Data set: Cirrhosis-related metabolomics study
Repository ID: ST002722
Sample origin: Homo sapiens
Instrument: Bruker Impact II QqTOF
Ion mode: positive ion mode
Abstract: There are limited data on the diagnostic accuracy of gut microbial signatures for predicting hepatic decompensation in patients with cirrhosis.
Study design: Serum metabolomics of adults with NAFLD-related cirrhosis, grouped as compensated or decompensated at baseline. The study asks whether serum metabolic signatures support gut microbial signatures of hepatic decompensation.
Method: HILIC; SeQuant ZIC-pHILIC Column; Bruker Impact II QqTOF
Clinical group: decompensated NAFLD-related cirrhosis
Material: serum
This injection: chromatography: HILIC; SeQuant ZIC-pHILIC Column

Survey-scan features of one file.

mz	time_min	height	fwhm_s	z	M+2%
508.9923	17.92	6.2e2	57	-	-
878.4986	17.92	5.9e2	15	-	-
720.9999	17.97	2.0e3	12	-	-
728.0014	17.97	1.9e3	12	-	-
810.0052	17.97	1.7e3	12	-	-
769.0065	17.97	1.6e3	15	-	-
687.0034	17.97	1.6e3	12	-	-
795.9932	17.97	1.3e3	12	-	-
851.0109	17.97	1.2e3	12	-	-
978.9898	17.97	1.1e3	36	-	-
788.9885	17.97	9.6e2	12	-	-
1000.9956	17.97	7.0e2	12	-	-
796.5049	17.97	7.0e2	15	-	-
713.9841	18.02	1.6e3	18	-	-
728.9791	18.02	1.3e3	12	-	-
706.9837	18.02	5.2e2	15	-	-
830.9622	18.07	1.6e3	15	-	-
940.9941	18.07	1.4e3	18	-	-
735.9906	18.07	8.4e2	12	-	-
860.9525	18.12	2.0e3	18	-	-
352.9589	18.12	1.9e3	26	-	-
874.9645	18.12	1.8e3	18	-	-
890.9372	18.12	7.1e2	15	-	-
928.9424	18.12	6.9e2	15	-	-
666.9566	18.17	1.7e3	21	-	-
808.9346	18.17	1.2e3	21	-	-
188.9529	18.21	2.3e3	29	-	-
726.9346	18.21	1.7e3	18	-	-
106.9506	18.21	1.7e3	32	-	-
748.9598	18.21	1.6e3	24	-	-
584.9510	18.21	1.5e3	21	-	-
682.9308	18.21	1.4e3	23	-	-
764.9329	18.21	1.4e3	21	-	-
794.9206	18.21	1.2e3	18	-	-
420.9455	18.21	1.0e3	23	-	-
502.9508	18.26	2.3e3	23	-	-
712.9194	18.26	1.7e3	23	-	-
564.9288	18.26	1.4e3	23	-	-
482.9257	18.26	1.1e3	21	-	-
288.9276	18.26	9.6e2	26	-	-
810.8974	18.26	8.2e2	15	-	-
742.9113	18.26	8.2e2	18	-	-
728.9016	18.26	8.0e2	17	-	-
400.9175	18.26	5.7e2	24	-	-
668.9186	18.26	5.6e2	15	-	-
398.9232	18.31	2.4e3	22	-	-
600.9283	18.31	1.7e3	17	-	-
534.8978	18.31	1.6e3	21	-	-
616.9002	18.31	1.3e3	19	-	-
496.9005	18.31	1.2e3	20	-	-
728.8915	18.31	7.9e2	22	-	-
468.9099	18.31	7.7e2	22	-	-
518.9242	18.36	2.4e3	23	-	-
204.9271	18.36	2.0e3	26	-	-
368.9339	18.36	1.8e3	25	-	-
318.9172	18.36	1.5e3	19	-	-
646.8897	18.36	1.3e3	17	-	-
436.9209	18.36	1.2e3	24	-	-
578.9028	18.36	1.2e3	22	-	-
452.8956	18.36	1.2e3	21	-	-
660.8949	18.36	8.8e2	20	-	-
714.8770	18.36	8.0e2	15	-	-
566.8876	18.36	7.7e2	15	-	-
256.9397	18.36	5.8e2	25	-	-
520.8812	18.36	5.4e2	17	-	-
564.8861	18.41	1.5e3	20	-	-
384.9077	18.41	1.0e3	24	-	-
482.8844	18.41	8.5e2	21	-	-
332.8941	18.41	7.4e2	18	-	-
304.9030	18.41	7.2e2	18	-	-
414.8956	18.46	7.4e2	20	-	-
272.9141	18.46	7.3e2	26	-	-
124.9226	18.49	1.2e3	25	-	-
236.9144	18.49	9.5e2	20	-	-
468.8684	18.49	6.7e2	13	-	-
550.8686	18.49	9.6e2	16	-	-
566.8440	18.49	5.3e2	6	-	-
318.8765	18.50	6.8e2	16	-	-
580.8600	18.50	5.2e2	8	-	-
301.9469	18.52	5.1e2	5	-	-
220.9010	18.53	9.9e2	12	-	-
288.8877	18.53	8.0e2	22	-	-
318.8796	18.53	6.6e2	3	-	-
632.8783	18.53	3.9e2	3	-	-
400.8826	18.55	5.9e2	13	-	-
83.0215	18.60	4.5e2	6	-	-
175.1180	18.63	5.4e2	9	-	-
156.0417	18.65	2.3e3	49	-	-
173.9840	18.67	4.0e2	1	-	-
311.2016	18.70	6.1e2	2	-	-
302.9061	18.72	5.1e2	7	-	-
158.9959	18.72	5.3e2	8	-	-
175.0278	18.76	5.5e2	6	-	-
246.2062	18.76	8.1e2	23	-	-
177.0079	18.82	4.4e2	5	-	-
125.0702	18.82	4.9e2	3	-	-
315.2321	18.88	5.5e2	3	-	-
246.2041	18.94	7.1e2	5	-	-
217.0376	18.96	5.2e2	5	-	-
173.9846	18.97	4.5e2	6	-	-
